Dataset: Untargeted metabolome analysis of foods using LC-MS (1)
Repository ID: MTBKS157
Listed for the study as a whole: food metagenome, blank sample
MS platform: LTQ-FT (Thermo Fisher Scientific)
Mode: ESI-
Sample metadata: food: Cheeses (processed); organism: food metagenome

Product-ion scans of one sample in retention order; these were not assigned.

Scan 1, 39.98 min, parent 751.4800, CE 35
335.2798[13]
353.3304[54]
450.4912[3]
509.4170[4]
510.3587[4]
527.5829[11]
563.4412[4]
640.6970[3]
707.5882[2]
709.5521[42]
710.7303[2]
734.4814[100]
735.5257[4]

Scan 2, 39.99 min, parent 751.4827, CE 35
335.2742[16]
353.2590[59]
414.4356[3]
450.4766[3]
509.3164[8]
510.4918[6]
527.4219[13]
563.4218[5]
640.5823[3]
671.3387[3]
709.5754[42]
733.3422[5]
734.5216[100]
735.6050[4]

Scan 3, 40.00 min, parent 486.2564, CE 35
209.1577[2]
224.0949[3]
243.2179[2]
323.2236[9]
324.3465[5]
337.2464[3]
340.3044[11]
341.3121[6]
355.3045[3]
450.3684[2]
451.3564[3]
468.3377[100]
469.2993[69]
470.2779[4]

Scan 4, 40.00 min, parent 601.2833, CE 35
468.3500[20]
548.3035[7]
565.3154[10]
566.3295[8]
583.3408[100]

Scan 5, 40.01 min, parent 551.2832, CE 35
228.2117[2]
418.4185[6]
436.3436[100]
533.2721[17]

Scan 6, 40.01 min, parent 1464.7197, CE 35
517.4211[4]
539.4353[5]
674.4071[6]
903.5680[7]
907.5563[6]
924.4680[61]
1021.3857[8]
1057.6534[7]
1078.6033[10]
1332.7537[4]
1416.6793[11]
1434.6444[100]
1446.5936[55]
1447.6698[16]

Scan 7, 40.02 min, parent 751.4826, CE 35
335.2498[15]
353.3387[61]
414.4099[4]
450.4725[3]
509.4046[8]
510.4157[6]
527.4224[15]
563.5001[5]
640.6083[4]
671.4821[3]
709.5703[49]
733.4302[6]
734.5013[100]
735.5125[5]

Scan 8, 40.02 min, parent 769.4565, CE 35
578.5219[8]
596.4617[6]
623.5633[4]
638.5004[3]
640.5025[4]
727.5291[5]
734.6204[4]
751.5345[100]
752.4932[4]

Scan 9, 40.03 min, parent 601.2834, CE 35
340.2521[3]
468.3363[23]
469.3710[2]
548.3093[7]
565.2650[10]
566.2608[7]
583.3198[100]

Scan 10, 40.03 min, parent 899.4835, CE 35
483.3331[8]
614.5131[2]
725.5865[24]
743.5370[3]
768.3947[3]
857.5014[14]
863.6202[3]
864.5143[16]
881.6454[20]
882.5260[100]

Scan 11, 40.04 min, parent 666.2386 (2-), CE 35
510.8523[4]
568.5082[12]
608.7507[4]
617.5052[100]
626.5562[3]
647.4548[3]
1137.5890[6]
1138.6008[5]
1155.5356[18]
1156.6584[9]
1235.5065[10]
1236.6051[7]
1253.4906[60]
1254.5520[32]

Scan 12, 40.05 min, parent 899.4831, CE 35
465.3284[2]
483.3267[9]
614.4809[2]
725.5009[26]
743.4915[4]
839.6011[3]
857.5297[15]
863.6357[3]
864.5110[16]
881.7380[26]
882.5263[100]

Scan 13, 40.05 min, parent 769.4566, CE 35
578.6068[7]
596.4016[6]
623.5212[4]
638.4524[3]
640.5627[4]
727.5508[4]
734.4920[4]
751.4979[100]
752.5854[3]

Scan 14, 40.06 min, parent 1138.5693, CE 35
517.4707[4]
755.3977[4]
756.5045[4]
761.6087[3]
773.4568[11]
886.4501[3]
962.5698[3]
1005.5752[4]
1006.4817[8]
1023.6013[100]
1072.1830[3]
1081.1105[6]
1119.8521[3]
1120.5164[28]

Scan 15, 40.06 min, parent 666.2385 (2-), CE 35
568.5895[9]
595.5482[2]
608.8040[7]
617.5327[100]
626.4651[3]
647.5056[3]
1137.6489[6]
1138.4895[4]
1155.5559[17]
1156.5909[7]
1235.5150[10]
1236.5343[5]
1253.5103[57]
1254.5995[28]

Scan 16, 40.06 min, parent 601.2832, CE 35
340.2936[2]
468.3212[19]
469.4049[3]
548.2653[6]
565.2881[9]
566.3017[8]
583.3110[100]

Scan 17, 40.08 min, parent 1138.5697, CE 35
517.4218[4]
755.4756[4]
756.5218[5]
761.5544[3]
773.4377[11]
886.5817[4]
962.5991[3]
1005.4379[3]
1006.5680[8]
1023.5458[100]
1072.2108[3]
1081.0385[6]
1120.4757[33]

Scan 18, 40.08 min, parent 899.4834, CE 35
483.2992[8]
614.4904[2]
725.4112[26]
743.5292[3]
768.4468[3]
839.6114[2]
857.5555[12]
863.8196[4]
864.5182[16]
881.6670[21]
882.5182[100]

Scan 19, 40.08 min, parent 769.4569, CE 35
450.4464[2]
512.5938[2]
578.5723[8]
596.4775[6]
623.6189[3]
638.5206[3]
640.6782[4]
727.5491[4]
734.6104[3]
751.5316[100]
752.5527[4]

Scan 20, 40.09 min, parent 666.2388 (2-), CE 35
510.8780[4]
568.6166[12]
608.7382[8]
617.4918[100]
626.4552[2]
1137.5457[6]
1138.4500[4]
1155.5000[15]
1156.6239[11]
1235.5189[10]
1236.4296[6]
1253.4708[60]
1254.5312[28]

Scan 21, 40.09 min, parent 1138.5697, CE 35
755.4523[4]
756.4883[5]
773.4492[11]
774.4515[4]
886.6326[4]
1005.6045[3]
1006.4896[11]
1007.4902[4]
1023.5410[100]
1024.6295[50]
1072.3833[5]
1081.3660[13]
1120.4579[33]
1121.4292[18]

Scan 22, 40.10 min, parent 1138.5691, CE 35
517.3706[4]
755.4280[4]
756.5927[4]
761.5172[2]
773.3790[12]
886.5708[4]
962.4967[4]
1005.5845[3]
1006.5715[8]
1023.4993[100]
1071.9849[2]
1081.0125[5]
1120.4869[32]

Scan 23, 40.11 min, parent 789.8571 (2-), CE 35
455.2095[2]
665.8712[3]
691.1960[3]
719.4569[3]
750.1011[15]
758.9263[19]
759.5772[6]
763.1553[4]
768.0973[14]
772.0577[100]
780.9550[8]
1106.5469[4]
1124.6169[3]
1204.6702[3]

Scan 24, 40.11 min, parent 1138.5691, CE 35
517.3354[4]
755.4822[4]
756.5068[8]
773.4576[14]
774.5391[4]
1006.4595[10]
1007.6306[5]
1023.5500[100]
1024.5471[59]
1072.4227[4]
1081.0496[7]
1081.8762[8]
1120.4556[33]
1121.6064[21]

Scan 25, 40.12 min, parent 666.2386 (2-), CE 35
568.6111[7]
595.3448[3]
608.6794[4]
617.5067[100]
618.4103[9]
1137.5415[5]
1138.5720[3]
1155.5229[15]
1156.5201[7]
1235.4362[11]
1236.5809[6]
1253.4672[51]
1254.5699[27]
1255.6102[6]

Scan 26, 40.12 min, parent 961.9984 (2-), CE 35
607.3773[14]
704.4573[15]
722.4149[100]
723.4300[24]
786.5469[26]
787.5208[6]
883.4490[54]
884.5199[17]
944.3574[12]
1022.4385[16]
1165.6134[16]
1166.6018[8]
1183.5322[67]
1184.6151[33]

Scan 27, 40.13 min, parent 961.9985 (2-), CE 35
607.4173[11]
704.4521[12]
722.4224[100]
723.4545[21]
786.5071[25]
883.4550[49]
884.5880[16]
944.2596[17]
1022.4550[20]
1040.5707[8]
1165.6097[14]
1166.6299[9]
1183.5902[59]
1184.6801[26]

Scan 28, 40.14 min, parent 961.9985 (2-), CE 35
607.4766[13]
625.4837[5]
704.4114[15]
722.4439[100]
786.5140[27]
883.4817[56]
943.9871[10]
1022.4439[18]
1040.5153[7]
1119.4707[5]
1165.5779[16]
1183.5255[68]
1184.5931[6]
1280.6559[5]

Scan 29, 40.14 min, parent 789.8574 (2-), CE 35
657.0657[2]
665.9332[2]
719.6068[3]
749.8766[12]
750.5026[4]
759.0271[23]
762.8870[3]
768.1342[11]
772.0469[100]
780.9075[5]
1106.4810[4]

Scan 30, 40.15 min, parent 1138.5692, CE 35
517.4110[3]
755.4648[3]
756.5170[4]
773.4481[13]
774.4280[4]
886.5298[3]
1006.4843[8]
1007.4243[4]
1023.5520[100]
1024.5364[45]
1081.0380[5]
1081.7542[6]
1120.4387[36]
1121.4877[19]
